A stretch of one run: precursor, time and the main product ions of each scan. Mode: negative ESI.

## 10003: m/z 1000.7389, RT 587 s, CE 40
1000.738=73
711.237=15
375.652=5
358.124=5
300.994=44
279.233=100
255.862=4
218.276=5
78.959=18

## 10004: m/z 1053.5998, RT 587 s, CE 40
710.453=34
684.056=21
671.964=18
300.981=100
269.705=20
76.931=18
73.953=18

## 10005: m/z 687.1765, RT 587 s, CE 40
483.276=84
483.213=27
415.232=18
300.996=88
281.250=19
279.238=54
255.233=100
201.991=15
194.981=15
152.996=52
112.985=56
78.958=18

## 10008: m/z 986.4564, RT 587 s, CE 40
669.581=11
591.419=11
455.400=11
301.002=27
300.966=11
280.241=11
279.237=35
216.243=100
98.015=10
71.911=10

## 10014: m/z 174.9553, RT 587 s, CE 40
174.955=16
160.976=6
146.960=100
118.965=30

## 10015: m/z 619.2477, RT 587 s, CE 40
551.267=7
483.277=100
483.214=14
415.226=27
391.303=7
301.002=26
279.233=57
255.233=74
213.827=20
213.801=76
152.995=32
112.986=24
83.997=6
78.958=12

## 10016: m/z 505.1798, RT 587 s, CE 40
437.196=13
369.205=100
301.218=94
300.997=38
280.237=42
279.236=23
227.034=15
174.958=7
164.928=16
152.996=23
136.932=10
112.985=21
78.958=20

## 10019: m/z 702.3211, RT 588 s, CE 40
607.940=23
542.872=18
300.979=100
112.985=38
84.993=19

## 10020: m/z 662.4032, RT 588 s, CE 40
630.390=48
300.991=43
279.234=100
234.752=15
221.760=13
220.986=14
190.145=13
152.997=48
78.958=25
52.915=11

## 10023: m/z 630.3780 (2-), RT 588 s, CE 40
1243.376=5
723.589=4
630.378=100
361.913=4
350.139=5
300.988=19
279.233=96
214.577=6
214.548=15
214.528=26
214.506=11
214.476=4
171.101=4
152.995=32

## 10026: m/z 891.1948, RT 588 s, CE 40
844.298=8
398.831=6
301.005=17
233.194=7
214.164=100
177.790=7

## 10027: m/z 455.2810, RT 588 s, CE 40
411.334=26
301.253=41
301.000=72
248.964=18
207.031=19
182.978=18
181.052=32
179.035=46
152.048=20
135.046=32
114.990=22
112.985=79
109.065=100
107.050=20

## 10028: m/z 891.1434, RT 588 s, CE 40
877.607=15
710.138=25
486.553=13
300.999=100
293.217=20
76.004=11

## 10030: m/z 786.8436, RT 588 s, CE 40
710.334=33
554.866=15
517.027=18
367.097=14
300.994=100
159.171=13
115.013=15
62.998=12

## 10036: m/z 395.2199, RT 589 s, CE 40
395.220=94
349.315=4
327.233=100
301.022=5
300.981=17
283.244=37
229.198=5
190.928=25
146.938=26
102.948=22
59.013=9

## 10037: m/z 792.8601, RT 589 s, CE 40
754.652=13
710.147=30
349.304=13
326.280=14
300.993=100
102.944=13
92.976=12

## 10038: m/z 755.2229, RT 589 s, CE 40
710.727=20
483.281=17
300.978=63
295.229=10
280.240=16
279.233=100
277.221=11
270.130=8
255.235=20
218.744=8
152.995=76
152.025=9
112.985=20
78.958=59

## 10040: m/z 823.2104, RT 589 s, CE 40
784.473=13
300.997=52
214.250=100
214.224=92
192.149=15
112.985=13

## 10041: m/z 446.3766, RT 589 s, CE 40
446.376=100
439.068=2
310.929=2
300.997=19
242.943=21
174.976=2
174.956=49
163.076=39
146.960=23
118.966=3

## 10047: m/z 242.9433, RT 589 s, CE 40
214.148=9
174.955=100
146.960=74
118.965=15

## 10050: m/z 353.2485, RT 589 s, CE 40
353.249=100
337.223=3
301.010=4
300.968=3
292.985=1
273.004=1
264.993=1
216.946=3
148.956=6
123.097=1
120.962=2
96.959=5
89.043=2
88.039=6

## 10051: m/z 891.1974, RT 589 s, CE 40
559.670=12
475.242=13
300.994=44
282.962=15
214.919=100
214.893=54
161.880=11

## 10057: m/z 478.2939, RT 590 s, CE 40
478.294=100
404.256=3
171.006=25
152.995=24
96.968=7
78.958=77

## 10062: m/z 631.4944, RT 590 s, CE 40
399.195=21
316.806=16
301.223=63
301.003=100
300.962=34
280.239=22
279.237=33
163.984=18
78.959=16

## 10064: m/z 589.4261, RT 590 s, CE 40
589.425=8
316.948=28
248.960=50
180.972=18
112.985=100

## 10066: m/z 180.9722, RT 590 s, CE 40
112.984=100

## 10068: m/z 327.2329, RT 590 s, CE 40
327.233=100
300.977=2
283.243=44
249.188=2
229.196=8
213.984=2
213.965=7
213.944=7
213.925=3
191.182=2
177.166=2
135.118=2
121.103=2
59.013=11

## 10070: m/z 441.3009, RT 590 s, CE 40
441.301=100
423.327=8
397.311=75
382.290=8
379.308=5
369.285=4
304.917=5
301.003=4
289.258=7
271.211=6
215.938=17
174.957=6
109.065=24
107.049=19

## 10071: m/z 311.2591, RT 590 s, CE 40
311.259=100
293.249=4
267.270=8
242.943=7
215.112=7
174.955=91
149.096=7
146.960=48
118.965=7

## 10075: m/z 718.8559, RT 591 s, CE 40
583.851=23
300.996=71
296.053=20
257.242=47
256.237=100
255.236=74
174.957=36
164.203=18
152.996=70
78.958=69

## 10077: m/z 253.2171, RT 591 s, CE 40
253.217=100
235.210=1
217.189=1
215.009=1
214.987=2
214.965=1

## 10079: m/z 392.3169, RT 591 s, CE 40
392.317=100
130.086=97

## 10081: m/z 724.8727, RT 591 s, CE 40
710.597=28
594.430=15
374.297=15
316.951=33
301.006=100
300.962=31
255.266=14
255.237=21
248.962=36
186.916=15
112.985=84
112.925=12
80.099=13
70.941=13

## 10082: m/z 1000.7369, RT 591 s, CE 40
1000.739=60
279.233=100
78.958=13

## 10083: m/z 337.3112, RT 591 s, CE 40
337.312=100
316.985=1
300.996=5
296.993=1
293.283=1
291.270=1
288.995=1
279.233=1
225.222=2
200.967=1
132.978=1
96.959=9
86.915=1
75.007=4

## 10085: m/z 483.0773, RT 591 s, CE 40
255.233=100
227.033=4
216.164=6
152.995=26
78.958=8

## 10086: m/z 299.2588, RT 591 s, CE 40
299.259=100
282.995=34
278.991=9
269.250=4
266.963=13
255.233=67
253.257=13
253.220=14
216.151=10
208.978=5
150.988=17
94.925=4
79.957=8
75.008=4

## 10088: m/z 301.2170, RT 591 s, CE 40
301.217=100
301.181=4
301.163=3
301.140=1
301.114=1
300.995=2

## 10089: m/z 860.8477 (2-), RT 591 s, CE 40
580.293=6
417.243=5
300.989=9
297.038=5
282.252=59
281.249=100
280.236=59
279.233=79
242.016=12
241.012=71
223.001=20
215.418=22
215.394=5
152.995=46

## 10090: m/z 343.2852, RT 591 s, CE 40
343.286=100
300.985=2
214.145=2
214.118=4
75.008=9
72.992=25

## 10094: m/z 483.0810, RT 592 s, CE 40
300.983=5
255.233=100
227.032=5
152.995=27
78.958=12

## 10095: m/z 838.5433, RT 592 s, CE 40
481.966=33
301.009=42
300.976=59
283.260=37
282.255=47
79.086=30
78.959=100

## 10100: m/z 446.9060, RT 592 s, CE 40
310.936=5
300.997=7
279.237=5
242.943=45
225.008=7
174.955=100
163.076=30
146.960=46

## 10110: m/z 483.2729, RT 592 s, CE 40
483.273=98
300.982=7
255.233=100
227.033=4
152.995=29
78.958=14

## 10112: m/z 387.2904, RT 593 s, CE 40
387.291=100
123.044=88
112.985=9
81.033=26

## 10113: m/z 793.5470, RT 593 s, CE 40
689.706=7
521.235=7
415.387=6
385.041=7
301.016=12
300.974=19
281.252=20
279.237=17
213.889=12
213.864=100
112.985=7
75.008=6

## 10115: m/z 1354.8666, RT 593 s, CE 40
1288.362=24
833.523=100
710.070=24
447.747=19
396.113=24
301.002=94
279.233=29
255.232=33

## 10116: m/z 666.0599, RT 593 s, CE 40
666.061=100
547.183=13
301.003=55
232.805=13
214.019=16
213.992=22
213.967=59
213.947=81
213.926=33
213.901=15
184.041=16
55.950=10

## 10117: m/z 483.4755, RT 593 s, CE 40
255.233=100
152.995=27
78.958=10

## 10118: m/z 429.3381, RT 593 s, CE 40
429.339=100
411.333=2
385.354=8
357.318=18
300.985=9
213.891=25
213.865=7
157.011=15
115.920=15
112.985=3
109.065=25
109.057=4
100.933=3
89.023=12

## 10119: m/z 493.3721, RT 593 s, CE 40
493.372=100
441.173=2
397.040=2
365.220=7
351.206=8
337.190=6
300.999=6
213.930=3
213.899=8
213.859=12
213.825=3
112.986=6

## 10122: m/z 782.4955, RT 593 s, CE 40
714.520=19
710.492=26
635.366=12
596.480=12
576.809=12
450.777=15
422.412=13
300.990=100
255.232=53
152.997=16
78.958=16
73.913=12
72.877=11

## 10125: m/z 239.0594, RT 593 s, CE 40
223.028=100
102.956=30
91.021=8
74.990=6

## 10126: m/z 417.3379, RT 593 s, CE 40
417.338=100
397.006=3
389.343=4
376.998=2
301.009=4
300.975=3
289.055=3
281.240=46
280.237=11
279.233=17
217.957=12
154.999=4
152.995=10
108.021=4

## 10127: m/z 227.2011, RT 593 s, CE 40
227.201=100
210.976=4
206.990=5
181.074=4
178.995=5
163.000=6
158.978=55
152.995=24
142.993=6
130.983=46
114.987=9
102.988=7
86.993=4
78.958=8

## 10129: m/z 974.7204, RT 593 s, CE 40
974.720=41
920.848=9
300.999=30
279.237=34
277.220=16
255.236=18
215.134=100
159.074=9
159.060=8
123.081=8

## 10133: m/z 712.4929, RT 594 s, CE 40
712.494=96
511.172=5
301.000=39
279.233=100
274.698=6
257.910=6
255.233=50
253.217=82
152.995=95
104.904=5
96.969=11
78.958=64
75.988=5

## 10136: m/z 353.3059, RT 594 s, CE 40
353.311=100
309.284=6
301.006=16
285.244=19
266.990=3
264.991=3
239.241=10
216.946=7
163.113=3
148.957=17
120.962=4
114.056=3
96.959=18
59.040=3

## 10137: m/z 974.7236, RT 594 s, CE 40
974.736=57
807.135=16
795.661=18
710.553=20
633.974=18
398.081=15
353.021=16
340.078=17
300.986=100
290.217=17
279.236=59
277.218=30
255.234=37
78.958=23

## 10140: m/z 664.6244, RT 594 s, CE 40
664.627=100
525.260=12
408.385=18
365.345=13
300.995=78
267.236=16
255.236=11
225.227=10
142.040=10
66.068=11
52.002=10

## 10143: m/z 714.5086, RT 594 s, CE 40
714.509=63
458.268=5
300.981=9
255.233=100
152.995=34
78.958=29

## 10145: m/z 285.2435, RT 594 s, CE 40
285.244=100
239.238=53
237.222=3
215.021=3
148.957=3

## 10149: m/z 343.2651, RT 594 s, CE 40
302.992=4
301.260=6
135.045=4
75.008=33
72.992=100

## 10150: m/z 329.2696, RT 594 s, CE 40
329.270=100
308.998=3
300.998=5
288.993=3
283.266=2
268.987=3
253.256=3
240.991=2
195.890=2
192.930=3
146.924=4
90.933=5
75.008=9
72.992=20

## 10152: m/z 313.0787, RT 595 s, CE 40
283.264=100
255.233=51
215.888=6
93.001=5
91.021=56
74.990=15

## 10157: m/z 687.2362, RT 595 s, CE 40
483.280=26
469.803=19
398.155=22
301.001=100
281.252=43
255.236=66
246.190=18
67.921=19

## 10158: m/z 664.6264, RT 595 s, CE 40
664.625=100
408.388=34
365.345=17
300.976=52
267.235=19
255.235=24
125.097=22
89.065=13

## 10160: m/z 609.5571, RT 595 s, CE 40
478.775=20
301.011=100
300.968=69
233.118=26
212.048=18
78.958=27

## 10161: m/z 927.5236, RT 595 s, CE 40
755.502=33
488.580=38
458.177=36
301.017=52
300.975=100
199.118=30
155.945=29
125.838=30

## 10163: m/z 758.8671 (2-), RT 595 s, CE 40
1327.981=37
1224.194=38
820.726=36
710.149=32
512.988=31
336.873=35
300.975=100
267.398=30
255.231=50
221.715=53
221.692=72
221.671=33
174.293=29
113.296=29

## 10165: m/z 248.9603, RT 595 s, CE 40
112.985=100

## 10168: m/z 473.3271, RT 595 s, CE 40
429.337=100
411.326=27
385.348=28
357.317=54
341.750=6
309.008=6
300.974=17
214.163=94
210.925=6
205.162=10
203.914=7
149.097=13
116.086=6
109.065=95

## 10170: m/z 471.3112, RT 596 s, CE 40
471.313=100
427.322=46
355.303=12
300.989=35
230.782=5
210.874=5
139.870=4
130.944=5
125.060=27
123.045=21
83.049=36
81.034=6

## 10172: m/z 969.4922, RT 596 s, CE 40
739.152=16
711.002=35
452.451=14
300.983=100
263.153=14

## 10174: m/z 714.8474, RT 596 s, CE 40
300.981=4
255.233=100
152.995=36
78.958=28

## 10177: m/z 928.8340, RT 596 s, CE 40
907.021=50
397.055=53
369.665=45
354.872=49
349.872=53
301.006=100
142.087=49

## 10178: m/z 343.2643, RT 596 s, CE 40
332.389=4
322.997=13
302.993=6
301.009=15
300.968=9
206.899=8
135.044=6
122.037=7
75.008=37
72.992=100

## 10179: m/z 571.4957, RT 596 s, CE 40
341.757=8
315.052=10
300.995=31
255.233=100
241.216=55
241.015=33
214.997=80
214.971=28
152.995=59
110.135=10
78.958=47

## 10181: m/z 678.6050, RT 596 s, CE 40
678.604=100
381.342=20
335.337=26
300.984=45
253.218=11
209.878=8
105.975=7
57.904=7

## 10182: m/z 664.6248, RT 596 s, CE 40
664.628=100
420.392=21
408.390=20
406.373=11
365.345=15
300.987=49
267.234=12
255.236=24
227.833=10
201.114=13
125.097=28
125.088=9
78.958=9
62.077=9

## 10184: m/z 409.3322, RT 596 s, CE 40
409.336=19
363.327=4
152.995=100
96.968=4
78.958=46

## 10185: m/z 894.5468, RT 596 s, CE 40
817.270=22
710.324=23
527.526=24
355.153=22
301.037=23
300.982=100
247.811=25
129.871=22
69.922=20

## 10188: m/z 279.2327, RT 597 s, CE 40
279.233=100
213.963=1
213.941=1
213.919=1

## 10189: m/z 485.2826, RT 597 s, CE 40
485.283=100
469.252=5
421.318=1
300.999=2
280.128=1
257.242=1
78.958=2
62.963=4
53.923=1
53.920=4

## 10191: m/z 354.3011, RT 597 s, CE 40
354.302=100
310.313=9
300.991=4
116.070=89

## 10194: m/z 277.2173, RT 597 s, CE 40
256.985=14
254.939=9
233.195=26
233.171=7
228.990=11
217.122=29
217.101=8
216.992=9
192.991=20
172.096=7
147.083=8
146.081=100
130.033=13
71.049=13

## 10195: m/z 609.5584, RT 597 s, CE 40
301.007=100
300.966=47
265.158=25
224.885=26

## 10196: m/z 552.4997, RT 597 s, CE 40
552.501=100
484.277=42
348.229=14
300.994=12
280.239=10
256.236=28
255.236=14
253.220=6
225.225=12
180.974=4
152.996=10
112.985=19
97.037=4
53.905=4

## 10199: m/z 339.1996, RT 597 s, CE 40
339.200=100
300.996=3
295.269=3
294.139=1
271.232=2
225.226=1
216.011=2
215.973=11
197.029=1
187.003=1
184.019=6
183.011=23
134.819=1
59.013=2

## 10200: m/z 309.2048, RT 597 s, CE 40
300.999=5
241.217=100
104.953=24
96.959=16

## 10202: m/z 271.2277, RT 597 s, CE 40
271.228=100
250.996=7
225.222=42
223.002=3
208.956=2
204.991=5
202.994=4
197.191=3
105.060=2
92.995=2

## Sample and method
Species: Triticum aestivum
MS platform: Thermo Q Exactive HF-X Orbitrap
Strain: Zhoumai 22
Material: grain
Method: negative polarity, C18
Extract: 80% methanol
Sample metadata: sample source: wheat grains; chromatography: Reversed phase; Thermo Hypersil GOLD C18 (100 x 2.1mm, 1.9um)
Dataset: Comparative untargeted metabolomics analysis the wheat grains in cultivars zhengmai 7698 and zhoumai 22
